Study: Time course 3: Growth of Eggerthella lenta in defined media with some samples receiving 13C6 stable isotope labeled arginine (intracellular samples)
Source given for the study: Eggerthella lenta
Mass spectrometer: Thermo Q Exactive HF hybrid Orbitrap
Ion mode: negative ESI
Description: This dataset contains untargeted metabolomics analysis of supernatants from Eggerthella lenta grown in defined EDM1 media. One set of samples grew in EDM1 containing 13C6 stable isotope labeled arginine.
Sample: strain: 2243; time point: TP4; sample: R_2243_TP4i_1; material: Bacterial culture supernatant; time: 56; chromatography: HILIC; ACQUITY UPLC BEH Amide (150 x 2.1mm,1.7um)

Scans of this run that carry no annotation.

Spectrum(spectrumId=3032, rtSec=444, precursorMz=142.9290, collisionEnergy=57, m_z=[113.926, 99.926, 97.931, 92.481, 90.856, 65.366, 61.568], I=[100, 29, 14, 8, 8, 8, 8])

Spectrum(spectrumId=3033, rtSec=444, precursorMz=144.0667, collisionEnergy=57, m_z=[132.924, 116.929, 115.921, 115.898, 99.926], I=[1, 5, 100, 2, 23])

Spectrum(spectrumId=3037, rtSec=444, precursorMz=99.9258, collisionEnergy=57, m_z=[99.949, 99.926], I=[1, 100])

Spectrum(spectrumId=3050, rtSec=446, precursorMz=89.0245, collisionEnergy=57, m_z=[89.025, 59.921], I=[100, 19])

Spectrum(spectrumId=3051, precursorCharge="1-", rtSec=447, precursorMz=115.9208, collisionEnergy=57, m_z=[115.921, 99.926, 73.030, 72.046], I=[21, 100, 6, 5])

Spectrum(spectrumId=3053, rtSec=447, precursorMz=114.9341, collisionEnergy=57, m_z=[114.934, 99.926, 98.025, 97.931, 72.045], I=[100, 52, 7, 65, 4])

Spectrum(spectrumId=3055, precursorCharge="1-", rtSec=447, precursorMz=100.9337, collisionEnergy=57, m_z=[100.934, 100.926, 99.926, 99.905], I=[4, 5, 100, 1])

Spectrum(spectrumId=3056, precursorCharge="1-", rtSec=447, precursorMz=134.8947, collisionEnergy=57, m_z=[134.895, 100.926, 99.926], I=[100, 1, 22])

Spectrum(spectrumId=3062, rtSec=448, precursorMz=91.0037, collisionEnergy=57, m_z=[63.793, 51.198], I=[100, 70])

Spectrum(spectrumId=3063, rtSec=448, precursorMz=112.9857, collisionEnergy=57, m_z=[112.986, 68.996], I=[4, 100])

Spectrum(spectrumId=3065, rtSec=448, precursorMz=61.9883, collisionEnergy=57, m_z=[61.988], I=[100])

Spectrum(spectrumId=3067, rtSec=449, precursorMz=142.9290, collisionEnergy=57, m_z=[114.934, 113.926, 99.926, 97.931, 96.127], I=[8, 100, 30, 17, 7])

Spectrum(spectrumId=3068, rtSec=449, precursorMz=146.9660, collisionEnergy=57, m_z=[123.946, 117.919, 102.949, 90.933, 87.926, 61.988], I=[17, 33, 13, 7, 10, 100])

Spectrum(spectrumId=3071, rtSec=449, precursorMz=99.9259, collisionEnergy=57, m_z=[99.926, 99.905], I=[100, 1])

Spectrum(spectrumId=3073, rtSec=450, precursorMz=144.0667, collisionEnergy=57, m_z=[132.924, 116.929, 115.943, 115.921, 115.894, 99.926], I=[1, 4, 2, 100, 1, 20])

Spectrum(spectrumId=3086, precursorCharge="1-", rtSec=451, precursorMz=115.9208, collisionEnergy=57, m_z=[115.921, 99.926, 87.992, 75.663, 75.149], I=[18, 100, 4, 4, 3])

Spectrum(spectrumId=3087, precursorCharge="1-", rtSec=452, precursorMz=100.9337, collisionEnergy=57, m_z=[100.934, 100.926, 99.949, 99.926], I=[4, 5, 1, 100])

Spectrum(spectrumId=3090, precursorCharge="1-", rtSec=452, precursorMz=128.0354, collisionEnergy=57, m_z=[128.035, 82.030], I=[100, 4])

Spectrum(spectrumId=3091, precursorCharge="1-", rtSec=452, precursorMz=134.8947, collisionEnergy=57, m_z=[134.895, 100.926, 99.926, 97.932], I=[100, 1, 23, 1])

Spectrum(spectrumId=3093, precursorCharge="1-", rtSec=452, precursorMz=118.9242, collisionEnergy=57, m_z=[118.924, 102.930, 101.930, 101.924, 99.926, 73.029, 61.988], I=[100, 2, 3, 19, 11, 2, 2])

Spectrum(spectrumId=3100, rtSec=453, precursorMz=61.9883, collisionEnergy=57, m_z=[61.988], I=[100])

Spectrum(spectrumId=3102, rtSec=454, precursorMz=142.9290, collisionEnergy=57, m_z=[113.926, 99.926, 83.626, 60.693], I=[100, 39, 11, 11])

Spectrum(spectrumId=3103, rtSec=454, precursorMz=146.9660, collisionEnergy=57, m_z=[123.946, 117.918, 102.949, 90.933, 87.925, 64.985, 61.988], I=[10, 22, 10, 5, 12, 4, 100])

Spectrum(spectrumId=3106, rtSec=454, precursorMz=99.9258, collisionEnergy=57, m_z=[99.926, 99.902], I=[100, 1])

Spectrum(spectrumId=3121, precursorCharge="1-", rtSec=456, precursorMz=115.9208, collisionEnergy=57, m_z=[115.921, 99.926, 98.025, 73.029, 72.045], I=[66, 100, 14, 24, 13])

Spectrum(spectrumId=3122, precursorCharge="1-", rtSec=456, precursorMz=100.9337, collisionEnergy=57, m_z=[100.934, 100.926, 99.926, 99.903], I=[2, 4, 100, 1])

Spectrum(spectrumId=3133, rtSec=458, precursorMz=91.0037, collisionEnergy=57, m_z=[69.434], I=[100])

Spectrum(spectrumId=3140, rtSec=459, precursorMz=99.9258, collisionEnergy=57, m_z=[99.926, 99.903], I=[100, 1])

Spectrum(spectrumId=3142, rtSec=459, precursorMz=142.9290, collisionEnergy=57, m_z=[113.926, 109.920, 76.290], I=[100, 11, 10])

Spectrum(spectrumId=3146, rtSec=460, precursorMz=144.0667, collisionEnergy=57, m_z=[144.066, 116.928, 115.945, 115.921, 115.900, 99.926], I=[2, 4, 2, 100, 2, 16])

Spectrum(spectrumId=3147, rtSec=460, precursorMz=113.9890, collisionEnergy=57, m_z=[97.932, 91.057, 72.920, 61.970], I=[100, 36, 34, 30])

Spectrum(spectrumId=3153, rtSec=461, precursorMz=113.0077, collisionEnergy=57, m_z=[95.988, 94.813, 84.991, 81.433, 68.996], I=[27, 24, 28, 23, 100])

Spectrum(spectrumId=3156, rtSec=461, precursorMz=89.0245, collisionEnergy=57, m_z=[89.025, 52.901], I=[100, 14])

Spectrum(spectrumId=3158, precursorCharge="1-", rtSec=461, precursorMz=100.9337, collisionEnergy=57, m_z=[100.934, 100.926, 99.926, 99.905], I=[2, 4, 100, 2])

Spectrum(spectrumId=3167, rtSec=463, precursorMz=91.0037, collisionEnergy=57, m_z=[86.067, 78.040, 68.753, 65.305], I=[100, 81, 93, 85])

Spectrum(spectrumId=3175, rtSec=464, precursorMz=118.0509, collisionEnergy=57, m_z=[100.926, 74.033, 74.025, 54.068], I=[100, 26, 29, 11])

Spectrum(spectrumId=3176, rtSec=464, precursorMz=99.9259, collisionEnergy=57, m_z=[99.926, 97.931], I=[100, 1])

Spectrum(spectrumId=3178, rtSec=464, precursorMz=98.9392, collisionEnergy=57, m_z=[82.953, 62.001], I=[89, 100])

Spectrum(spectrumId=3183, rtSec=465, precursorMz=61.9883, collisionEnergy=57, m_z=[61.988], I=[100])

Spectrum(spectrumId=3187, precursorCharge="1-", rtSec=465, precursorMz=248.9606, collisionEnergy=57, m_z=[199.489, 182.286, 180.973, 140.526, 112.986, 94.809, 93.576, 73.922, 69.403, 64.715], I=[2, 2, 4, 2, 100, 2, 2, 2, 2, 2])

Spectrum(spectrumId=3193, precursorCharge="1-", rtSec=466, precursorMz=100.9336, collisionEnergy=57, m_z=[100.934, 100.926, 99.947, 99.926], I=[1, 5, 1, 100])

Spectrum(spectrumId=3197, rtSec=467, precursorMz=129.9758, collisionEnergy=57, m_z=[116.928, 116.920, 115.921, 99.926, 86.062, 61.988], I=[21, 5, 34, 100, 6, 99])

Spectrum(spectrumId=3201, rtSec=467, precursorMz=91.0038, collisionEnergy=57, m_z=[81.663, 81.118, 58.449], I=[100, 82, 86])

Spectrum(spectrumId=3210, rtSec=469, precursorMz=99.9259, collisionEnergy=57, m_z=[99.926, 91.122, 89.948], I=[100, 1, 1])

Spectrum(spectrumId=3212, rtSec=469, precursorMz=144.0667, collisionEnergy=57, m_z=[144.067, 116.928, 115.946, 115.921, 99.926], I=[5, 5, 2, 100, 15])

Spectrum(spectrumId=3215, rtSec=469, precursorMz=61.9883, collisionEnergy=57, m_z=[61.988], I=[100])

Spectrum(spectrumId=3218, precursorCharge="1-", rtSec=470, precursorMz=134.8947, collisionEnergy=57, m_z=[134.895, 99.926, 68.997, 58.936], I=[100, 17, 2, 3])

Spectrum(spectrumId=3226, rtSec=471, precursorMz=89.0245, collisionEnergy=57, m_z=[89.025, 69.746], I=[100, 13])

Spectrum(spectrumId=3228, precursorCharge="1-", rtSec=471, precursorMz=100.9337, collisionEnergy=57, m_z=[100.933, 100.926, 99.947, 99.926], I=[2, 4, 1, 100])

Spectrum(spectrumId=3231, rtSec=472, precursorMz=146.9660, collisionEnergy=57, m_z=[123.947, 119.915, 117.919, 102.949, 87.925, 61.988], I=[4, 1, 1, 3, 2, 100])

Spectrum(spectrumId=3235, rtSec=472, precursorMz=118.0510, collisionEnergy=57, m_z=[101.924, 100.926, 99.926, 74.033, 74.025, 73.029, 72.009], I=[11, 100, 9, 6, 12, 3, 4])

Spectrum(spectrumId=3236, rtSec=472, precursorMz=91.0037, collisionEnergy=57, m_z=[84.352, 79.208, 76.665, 74.266, 66.774], I=[88, 100, 96, 83, 89])

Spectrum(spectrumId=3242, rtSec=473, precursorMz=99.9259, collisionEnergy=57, m_z=[99.948, 99.926], I=[1, 100])

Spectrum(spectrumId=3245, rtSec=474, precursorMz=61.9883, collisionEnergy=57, m_z=[61.988], I=[100])

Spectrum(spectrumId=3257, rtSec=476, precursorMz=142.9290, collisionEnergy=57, m_z=[113.926, 86.872, 78.666, 66.234, 61.738], I=[100, 21, 20, 20, 20])

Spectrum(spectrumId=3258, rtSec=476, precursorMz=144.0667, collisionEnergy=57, m_z=[144.067, 116.928, 115.941, 115.921, 115.895, 100.077, 99.926], I=[3, 4, 2, 100, 2, 2, 18])

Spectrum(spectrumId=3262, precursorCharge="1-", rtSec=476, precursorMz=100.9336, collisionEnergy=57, m_z=[100.934, 100.926, 99.949, 99.926], I=[1, 5, 1, 100])

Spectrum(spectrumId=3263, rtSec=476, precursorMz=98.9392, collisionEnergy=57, m_z=[96.147, 58.260, 57.508], I=[100, 88, 99])

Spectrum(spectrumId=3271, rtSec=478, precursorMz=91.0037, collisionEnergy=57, m_z=[86.431], I=[100])

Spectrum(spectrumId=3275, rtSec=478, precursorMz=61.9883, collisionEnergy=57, m_z=[61.988], I=[100])
